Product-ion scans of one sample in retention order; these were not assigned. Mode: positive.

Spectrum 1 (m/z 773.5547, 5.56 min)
{"mz": [159.1170, 161.1326, 175.1475, 193.1224, 247.1684, 255.2108, 256.2127, 283.2410, 311.2386, 312.2413, 329.2477, 330.2510, 331.2538, 337.2526, 347.2585, 348.2615, 353.2453, 355.2622, 356.2646, 373.2727, 374.2758], "i": [2, 6, 4, 10, 5, 15, 3, 2, 8, 2, 100, 23, 3, 2, 11, 2, 2, 24, 7, 17, 4]}

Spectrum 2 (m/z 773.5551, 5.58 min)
{"mz": [135.1151, 161.1318, 175.1484, 193.1223, 247.1693, 255.2104, 256.2137, 283.2409, 311.2364, 312.2422, 329.2467, 330.2510, 331.2546, 337.2508, 347.2586, 348.2586, 353.2465, 355.2625, 356.2651, 371.2590, 373.2737, 374.2761], "i": [3, 6, 4, 12, 3, 15, 2, 3, 6, 2, 100, 22, 4, 4, 11, 3, 3, 29, 7, 4, 15, 2]}

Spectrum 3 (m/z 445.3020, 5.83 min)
{"mz": [107.0852, 109.1005, 119.0840, 121.1009, 135.0793, 138.0912, 145.1024, 147.1171, 153.0999, 159.1140, 173.1305, 175.1122, 183.1159, 187.1094, 187.1496, 241.1617, 271.2029, 287.1943, 335.1926, 355.2685, 399.2903, 409.2783, 411.2882, 427.2518, 427.2854, 429.2228, 443.2773, 445.3034], "i": [9, 7, 6, 9, 6, 10, 13, 7, 7, 10, 7, 7, 8, 6, 7, 6, 7, 7, 6, 8, 17, 10, 10, 10, 10, 6, 10, 100]}

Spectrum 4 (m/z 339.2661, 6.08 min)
{"mz": [93.0696, 107.0844, 124.0748, 126.0900, 131.0829, 133.1000, 135.1169, 136.1156, 138.0926, 145.0999, 159.1151, 162.0926, 173.1336, 180.1016, 181.1062, 185.1316, 206.0493, 215.1777, 224.0590, 225.0582, 227.1814, 240.0513, 242.0694, 243.0748, 321.2528, 322.2632, 331.1303], "i": [4, 5, 3, 4, 3, 3, 4, 3, 5, 5, 6, 3, 4, 100, 9, 4, 13, 2, 33, 3, 3, 5, 37, 4, 12, 3, 3]}

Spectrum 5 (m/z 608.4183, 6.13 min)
{"mz": [95.0862, 135.1143, 147.1152, 161.1320, 175.1476, 177.1277, 180.1020, 195.1361, 215.1815, 275.1977, 289.2132, 337.2480, 355.2634, 356.2668, 357.2762, 358.2819, 373.2704, 413.2714, 429.2291, 431.2469, 432.2495, 447.1799, 447.2412, 448.2445, 449.2538, 450.2603, 465.2468, 605.3889], "i": [5, 7, 5, 11, 8, 4, 4, 4, 4, 5, 4, 6, 24, 4, 61, 17, 14, 5, 14, 11, 5, 6, 100, 24, 26, 9, 8, 7]}

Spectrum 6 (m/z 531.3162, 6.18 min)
{"mz": [126.0899, 140.0671, 180.1013, 181.1037, 404.2194, 447.2208, 511.3345, 513.3502, 514.3643, 529.3466], "i": [2, 5, 100, 11, 3, 3, 2, 4, 2, 16]}

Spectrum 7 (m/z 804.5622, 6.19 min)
{"mz": [135.1136, 161.1317, 175.1484, 180.1015, 215.1783, 221.1536, 247.1689, 275.1982, 339.2673, 355.2629, 356.2621, 357.2786, 358.2815, 359.2847, 373.2735, 411.2481, 413.2654, 414.2692, 415.2807, 416.2856, 431.2494, 433.2781, 447.2393, 448.2426, 449.2554, 450.2590, 787.5140, 788.5206], "i": [3, 6, 3, 4, 3, 4, 3, 3, 4, 10, 4, 100, 33, 4, 8, 3, 80, 20, 84, 17, 7, 4, 20, 5, 34, 9, 3, 3]}

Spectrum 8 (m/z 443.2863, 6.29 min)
{"mz": [91.0551, 109.0999, 131.0899, 133.0998, 135.1160, 145.1005, 147.1163, 149.0948, 149.1299, 153.0938, 159.1166, 160.1214, 161.1337, 163.1452, 173.1308, 175.1485, 177.1641, 189.1662, 203.1794, 205.1531, 215.1782, 225.1607, 255.2133, 426.2950, 427.3228, 431.2517, 441.2647, 443.2862], "i": [3, 9, 3, 4, 5, 5, 6, 6, 4, 4, 5, 3, 6, 5, 6, 6, 5, 4, 4, 4, 5, 3, 5, 4, 4, 3, 8, 100]}

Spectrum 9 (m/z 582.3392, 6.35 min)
{"mz": [128.0487, 146.0593, 147.0633, 161.1340, 162.0542, 174.0549, 175.0565, 190.0473, 192.0644, 193.0674, 355.2663, 447.2398, 465.2245, 579.3292, 580.3210], "i": [4, 100, 13, 4, 7, 56, 7, 5, 59, 6, 5, 12, 3, 7, 4]}

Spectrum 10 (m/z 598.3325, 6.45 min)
{"mz": [146.0600, 162.0545, 163.0591, 180.1022, 190.0493, 191.0518, 208.0604, 209.0630, 227.1415, 227.1818, 245.1560, 311.1330, 355.2629, 356.2659, 357.2751, 465.2560, 470.2671, 577.3071], "i": [65, 100, 17, 22, 68, 8, 86, 14, 5, 5, 6, 5, 92, 25, 10, 5, 5, 5]}

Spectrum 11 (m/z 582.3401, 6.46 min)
{"mz": [128.0493, 146.0593, 147.0635, 149.1304, 159.1163, 162.0540, 174.0539, 175.0562, 190.0495, 192.0640, 193.0673, 208.0567, 337.2503, 355.2634, 356.2626, 373.2763, 579.3441], "i": [2, 100, 9, 2, 4, 10, 59, 9, 2, 56, 7, 3, 5, 13, 3, 2, 3]}

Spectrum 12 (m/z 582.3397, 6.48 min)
{"mz": [97.1015, 146.0595, 147.0647, 147.1167, 162.0546, 174.0547, 175.0561, 190.0520, 192.0644, 193.0675, 208.0578, 337.2519, 355.2608, 356.2693, 357.2781, 465.2536, 561.2966, 563.3322, 580.3582], "i": [2, 100, 6, 2, 13, 60, 8, 10, 62, 10, 7, 5, 10, 4, 3, 3, 4, 3, 2]}

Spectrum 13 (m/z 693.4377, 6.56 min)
{"mz": [357.2189, 357.2792, 449.2451, 621.4169, 622.4206, 691.3963, 693.4373], "i": [2, 2, 1, 11, 4, 1, 100]}

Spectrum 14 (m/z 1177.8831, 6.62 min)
{"mz": [339.2673, 357.2780, 358.2813, 359.2843, 375.2886, 376.2918, 393.2989, 767.5798, 785.5903, 786.5941, 787.5968], "i": [5, 100, 26, 3, 19, 5, 2, 3, 15, 8, 2]}

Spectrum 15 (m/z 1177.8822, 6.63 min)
{"mz": [339.2671, 357.2780, 358.2812, 359.2845, 375.2883, 376.2915, 767.5809, 785.5901, 786.5936], "i": [5, 100, 26, 3, 17, 4, 2, 12, 6]}

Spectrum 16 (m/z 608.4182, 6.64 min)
{"mz": [149.1309, 161.1315, 163.1466, 175.1472, 195.1369, 201.1640, 215.1787, 221.1535, 247.1695, 261.1837, 275.2006, 321.2583, 339.2683, 357.2778, 358.2804, 359.2856, 394.2612, 403.2679, 412.2734, 413.2355, 431.2455, 432.2443, 447.2414, 449.2557, 450.2591, 451.2637, 467.2660, 468.2694], "i": [3, 3, 3, 3, 3, 3, 4, 4, 3, 3, 5, 3, 5, 100, 29, 4, 3, 4, 4, 3, 17, 5, 7, 41, 13, 3, 26, 6]}

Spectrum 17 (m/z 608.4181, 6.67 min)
{"mz": [163.1457, 175.1461, 193.1210, 195.1366, 215.1795, 221.1556, 247.1677, 249.1884, 261.1853, 275.1983, 321.2604, 339.2687, 357.2779, 358.2816, 359.2841, 403.2666, 412.2720, 413.2339, 431.2465, 432.2510, 447.2422, 449.2556, 450.2581, 451.2645, 467.2685, 468.2700], "i": [3, 3, 2, 2, 3, 2, 3, 2, 3, 4, 2, 4, 100, 28, 4, 2, 5, 2, 15, 5, 4, 45, 12, 2, 23, 5]}

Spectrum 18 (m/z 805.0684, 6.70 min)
{"mz": [357.2769, 358.2806, 413.2643, 415.2806, 416.2843, 417.2868, 433.2896, 434.2941, 449.2599, 608.4179, 608.9208], "i": [21, 5, 5, 100, 19, 3, 16, 3, 2, 5, 4]}

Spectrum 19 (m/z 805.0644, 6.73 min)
{"mz": [357.2777, 358.2820, 413.2656, 415.2805, 416.2843, 417.2875, 433.2910, 434.2943, 608.4171, 608.9183], "i": [18, 5, 5, 100, 19, 2, 19, 2, 5, 3]}

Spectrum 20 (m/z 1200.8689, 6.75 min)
{"mz": [415.2802, 416.2836, 417.2866, 433.2910, 434.2945, 807.5706, 808.5763, 809.5768], "i": [100, 24, 3, 17, 4, 19, 10, 2]}

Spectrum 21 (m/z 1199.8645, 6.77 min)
{"mz": [415.2804, 416.2842, 417.2867, 433.2909, 434.2950, 807.5723, 808.5757, 809.5765], "i": [100, 25, 4, 18, 5, 21, 11, 3]}

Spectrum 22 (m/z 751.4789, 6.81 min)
{"mz": [357.2744, 358.2836, 415.2791, 449.2603, 467.2521, 679.4562, 680.4628, 751.4793], "i": [3, 2, 1, 2, 1, 10, 2, 100]}

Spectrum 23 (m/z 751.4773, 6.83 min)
{"mz": [131.0697, 357.2809, 359.1853, 359.2188, 449.2570, 679.4599, 680.4559, 751.4806], "i": [2, 3, 1, 1, 2, 6, 2, 100]}

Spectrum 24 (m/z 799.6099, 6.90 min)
{"mz": [175.1493, 189.1665, 215.1767, 235.1687, 289.2200, 339.2628, 357.2772, 358.2804, 371.2937, 372.2978, 373.2683, 795.5008, 796.4001, 796.4468, 796.5098, 797.4990], "i": [4, 5, 5, 6, 5, 11, 34, 11, 100, 29, 4, 7, 5, 7, 56, 17]}

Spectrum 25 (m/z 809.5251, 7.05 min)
{"mz": [369.1931, 737.4995, 807.4946, 809.5211], "i": [3, 4, 2, 100]}

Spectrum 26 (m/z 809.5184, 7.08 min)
{"mz": [737.5006, 809.5199], "i": [5, 100]}

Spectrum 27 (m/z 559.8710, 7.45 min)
{"mz": [103.0743, 117.0906, 131.0687, 201.0957, 230.1174, 433.2579, 461.2640, 526.3374, 526.8371, 527.3433], "i": [13, 10, 61, 14, 12, 12, 11, 100, 28, 18]}

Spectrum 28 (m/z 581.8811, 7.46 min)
{"mz": [103.0740, 131.0703, 201.0952, 415.2500, 451.2737, 548.3514, 548.8621, 549.3456], "i": [33, 89, 19, 18, 23, 100, 46, 19]}

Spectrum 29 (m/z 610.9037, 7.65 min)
{"mz": [103.0730, 117.0924, 131.0698, 133.0839, 175.1334, 259.1408, 327.1821, 577.3726, 577.8785, 578.8725], "i": [22, 24, 100, 21, 26, 17, 18, 100, 48, 18]}

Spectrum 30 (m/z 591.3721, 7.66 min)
{"mz": [117.0885, 131.0693, 175.1341, 180.1026, 299.1399, 301.1518, 302.1521, 355.2375, 357.2324, 555.3597, 555.8621, 556.3572, 591.3685], "i": [4, 25, 5, 9, 11, 8, 4, 4, 6, 24, 9, 6, 100]}

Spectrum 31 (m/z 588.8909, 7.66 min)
{"mz": [59.0501, 103.0735, 117.0911, 131.0693, 132.0717, 180.1019, 189.1134, 230.1191, 259.1390, 299.1306, 451.2701, 555.3604, 555.8585, 556.3728], "i": [15, 20, 15, 100, 18, 18, 20, 15, 16, 14, 13, 55, 38, 12]}

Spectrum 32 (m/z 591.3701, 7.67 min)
{"mz": [89.0586, 103.0740, 117.0895, 131.0692, 133.0841, 180.0991, 189.1105, 259.1369, 299.1389, 301.1523, 451.2683, 555.3604, 555.8614, 556.3638, 591.3707], "i": [3, 4, 4, 28, 3, 5, 4, 4, 4, 4, 3, 33, 22, 8, 100]}

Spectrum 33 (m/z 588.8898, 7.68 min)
{"mz": [117.0895, 131.0690, 132.0699, 133.0860, 193.1120, 195.1261, 230.1173, 259.1392, 288.1575, 299.1371, 301.1458, 357.2332, 555.3059, 555.3600, 555.8607, 556.3604], "i": [15, 100, 11, 10, 10, 10, 17, 16, 12, 15, 9, 18, 10, 75, 40, 18]}

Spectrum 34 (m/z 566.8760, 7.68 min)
{"mz": [103.0755, 117.0897, 131.0687, 133.0847, 175.1348, 189.1133, 201.0951, 288.1559, 357.2249, 358.2334, 533.3481, 533.8497, 564.3735, 565.3293], "i": [17, 21, 100, 10, 16, 12, 12, 12, 14, 12, 92, 37, 12, 13]}

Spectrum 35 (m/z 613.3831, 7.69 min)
{"mz": [131.0690, 345.2436, 357.2280, 577.3740, 577.8741, 595.5434, 613.3840], "i": [17, 4, 5, 20, 20, 5, 100]}

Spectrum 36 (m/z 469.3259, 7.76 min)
{"mz": [155.0087, 294.3150, 295.3209, 312.3259, 467.3439, 469.3265], "i": [5, 13, 7, 4, 6, 100]}

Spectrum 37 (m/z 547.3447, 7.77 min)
{"mz": [117.0910, 131.0688, 511.3343, 511.8351, 545.3391, 547.3455], "i": [9, 13, 10, 9, 5, 100]}

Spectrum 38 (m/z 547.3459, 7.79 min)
{"mz": [117.0888, 131.0681, 375.1953, 511.3372, 511.8258, 545.3576, 547.3456], "i": [7, 7, 5, 6, 4, 4, 100]}

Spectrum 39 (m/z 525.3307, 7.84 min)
{"mz": [184.0712, 345.2342, 467.3501, 489.3242, 489.8248, 496.3228, 496.8267, 505.3056, 525.3322], "i": [5, 4, 4, 6, 4, 3, 4, 4, 100]}

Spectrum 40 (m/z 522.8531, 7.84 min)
{"mz": [117.0898, 131.0643, 175.1302, 184.0722, 496.3232], "i": [100, 52, 62, 51, 61]}

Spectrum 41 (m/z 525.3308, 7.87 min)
{"mz": [117.0897, 496.3242, 525.3307], "i": [4, 7, 100]}

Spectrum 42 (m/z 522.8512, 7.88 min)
{"mz": [117.0536, 483.3394, 496.3235], "i": [99, 89, 100]}

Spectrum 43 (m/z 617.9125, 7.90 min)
{"mz": [103.0754, 117.0916, 131.0694, 133.0831, 189.1097, 289.9440, 321.2356, 331.9538, 351.9531, 353.9566, 354.9354, 393.9676, 411.9794, 413.9767, 415.9681, 455.9824, 457.9775, 475.9898, 477.9853, 539.9486, 540.0021, 540.9933, 558.0090, 584.3776, 584.8856, 585.3806], "i": [4, 3, 26, 6, 4, 7, 8, 7, 3, 5, 5, 18, 3, 11, 11, 12, 7, 14, 35, 5, 100, 4, 34, 17, 6, 3]}

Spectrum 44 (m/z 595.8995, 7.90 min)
{"mz": [117.0905, 131.0690, 132.0737, 189.1146, 230.1149, 562.3624, 562.8677, 563.8801], "i": [11, 100, 11, 12, 11, 56, 36, 8]}

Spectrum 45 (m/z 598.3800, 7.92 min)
{"mz": [117.0905, 131.0686, 189.1107, 230.1194, 259.1361, 562.3661, 562.8669, 563.3654, 598.3768], "i": [6, 20, 4, 4, 4, 29, 18, 4, 100]}

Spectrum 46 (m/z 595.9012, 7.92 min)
{"mz": [103.0708, 104.0783, 117.0916, 131.0681, 175.1318, 201.0982, 562.3642, 562.8714, 563.3715], "i": [13, 18, 20, 100, 16, 15, 80, 45, 15]}

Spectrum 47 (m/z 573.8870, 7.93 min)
{"mz": [103.0726, 117.0907, 131.0690, 259.1384, 540.3552, 540.8594], "i": [19, 19, 100, 14, 61, 41]}

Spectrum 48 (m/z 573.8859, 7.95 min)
{"mz": [131.0691, 175.1330, 429.2846, 477.2913, 540.3520, 540.8467], "i": [81, 24, 19, 18, 100, 36]}

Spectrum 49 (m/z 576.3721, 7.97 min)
{"mz": [99.0786, 117.0884, 131.0693, 175.1305, 540.3542, 540.8595, 576.3638], "i": [3, 5, 16, 4, 13, 7, 100]}

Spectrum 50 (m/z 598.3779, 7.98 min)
{"mz": [103.0732, 117.0888, 175.1316, 562.3710, 562.8792, 598.3768], "i": [4, 5, 5, 8, 6, 100]}

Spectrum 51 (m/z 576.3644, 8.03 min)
{"mz": [87.0413, 115.0749, 117.0904, 131.0703, 175.1320, 433.2453, 540.3508, 540.8525, 576.3630], "i": [3, 4, 8, 5, 5, 5, 10, 5, 100]}

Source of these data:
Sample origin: Rattus norvegicus
MS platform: impact
Preparation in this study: Cecal contents weighed and extracted with added solvent in deep-well plate; C18 reversed-phase UHPLC, Bruker maXis Impact, positive mode LC-MS/MS.
Method: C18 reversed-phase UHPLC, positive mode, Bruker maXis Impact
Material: cecal content
Keywords: GNPS, Metabolomics
Repository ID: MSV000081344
